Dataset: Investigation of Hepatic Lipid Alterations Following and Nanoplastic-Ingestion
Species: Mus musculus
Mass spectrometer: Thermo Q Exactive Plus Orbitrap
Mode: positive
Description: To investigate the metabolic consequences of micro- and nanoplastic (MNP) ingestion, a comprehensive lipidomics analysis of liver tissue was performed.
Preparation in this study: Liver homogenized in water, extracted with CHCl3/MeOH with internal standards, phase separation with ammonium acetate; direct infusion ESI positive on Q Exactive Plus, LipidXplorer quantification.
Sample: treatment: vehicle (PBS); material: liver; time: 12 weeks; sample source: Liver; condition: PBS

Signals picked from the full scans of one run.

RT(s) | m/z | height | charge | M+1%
661 | 395.2547 | 3.4e4 | - | -
661 | 406.3525 | 2.4e4 | - | -
661 | 399.1880 | 2.1e4 | - | -
661 | 420.2376 | 1.1e4 | - | -
661 | 397.1234 | 9.9e3 | - | -
661 | 421.2708 | 8.3e3 | - | -
662 | 417.2605 | 4.6e4 | - | -
662 | 411.1881 | 3.9e4 | - | -
662 | 408.3087 | 3.6e4 | - | -
662 | 381.1540 | 3.5e4 | - | -
662 | 382.4403 | 2.8e4 | - | -
662 | 416.3002 | 1.9e4 | - | -
662 | 407.1499 | 1.8e4 | - | -
662 | 413.2378 | 1.3e4 | - | -
662 | 390.2843 | 1.1e4 | - | -
662 | 382.2434 | 3.2e4 | - | -
662 | 415.3244 | 3.0e4 | - | -
662 | 402.1797 | 2.5e4 | - | -
662 | 418.9948 | 2.0e4 | - | -
662 | 407.1312 | 1.8e4 | - | -
662 | 425.3256 | 1.2e4 | - | -
662 | 405.2593 | 1.1e4 | - | -
662 | 410.3262 | 1.1e4 | - | -
662 | 419.2760 | 1.0e4 | - | -
662 | 426.3934 | 1.0e4 | - | -
663 | 408.1712 | 2.5e4 | - | -
663 | 412.3265 | 2.1e4 | - | -
663 | 403.3612 | 2.0e4 | - | -
663 | 425.3662 | 1.6e4 | - | -
663 | 421.3516 | 1.2e4 | - | -
663 | 384.7718 | 3.7e4 | - | -
663 | 401.2635 | 2.9e4 | - | -
663 | 396.3946 | 1.9e4 | - | -
663 | 419.1676 | 1.1e4 | - | -
663 | 393.2625 | 9.0e3 | - | -
664 | 408.2513 | 5.8e4 | - | -
664 | 390.1239 | 4.3e4 | - | -
664 | 390.3207 | 2.8e4 | - | -
664 | 413.3623 | 1.9e4 | - | -
664 | 381.2396 | 4.2e4 | - | -
664 | 389.1588 | 3.9e4 | - | -
664 | 392.3002 | 2.6e4 | - | -
664 | 416.0357 | 2.6e4 | - | -
664 | 426.4300 | 2.2e4 | - | -
664 | 391.2240 | 2.1e4 | - | -
664 | 426.2171 | 1.2e4 | - | -
664 | 381.2990 | 1.1e4 | - | -
664 | 405.1730 | 1.1e4 | - | -
664 | 384.2955 | 1.0e4 | - | -
664 | 399.1963 | 7.5e3 | - | -
665 | 396.2588 | 3.0e4 | - | -
665 | 388.3164 | 2.8e4 | - | -
665 | 425.7708 | 2.1e4 | - | -
665 | 406.2430 | 1.2e4 | - | -
665 | 384.2742 | 9.0e3 | - | -
665 | 391.2328 | 2.2e4 | - | -
665 | 393.2394 | 1.9e4 | - | -
665 | 389.2259 | 1.3e4 | - | -
665 | 386.2742 | 1.1e4 | - | -
665 | 383.2148 | 9.1e3 | - | -
666 | 417.2544 | 4.4e4 | - | -
666 | 400.3612 | 1.2e4 | - | -
666 | 398.7610 | 1.1e4 | - | -
666 | 412.3052 | 8.7e3 | - | -
666 | 427.3778 | 1.0e5 | - | -
666 | 400.2175 | 5.0e4 | - | -
666 | 381.0793 | 2.3e4 | - | -
666 | 404.1590 | 1.4e4 | - | -
666 | 430.3158 | 1.3e4 | - | -
666 | 399.1782 | 9.7e3 | - | -
667 | 390.7325 | 3.0e4 | - | -
667 | 412.4511 | 2.4e4 | - | -
667 | 394.2798 | 1.3e4 | - | -
667 | 391.1506 | 1.2e4 | - | -
668 | 400.3421 | 4.5e4 | - | -
668 | 389.1264 | 3.7e4 | - | -
668 | 421.7606 | 3.2e4 | - | -
668 | 424.3418 | 2.7e4 | - | -
668 | 400.2327 | 2.1e4 | - | -
668 | 380.3084 | 1.3e4 | - | -
669 | 413.2275 | 1.0e4 | - | -
669 | 413.3776 | 2.5e4 | - | -
669 | 409.1471 | 1.9e4 | - | -
670 | 396.2590 | 1.3e4 | - | -
670 | 415.3413 | 1.2e4 | - | -
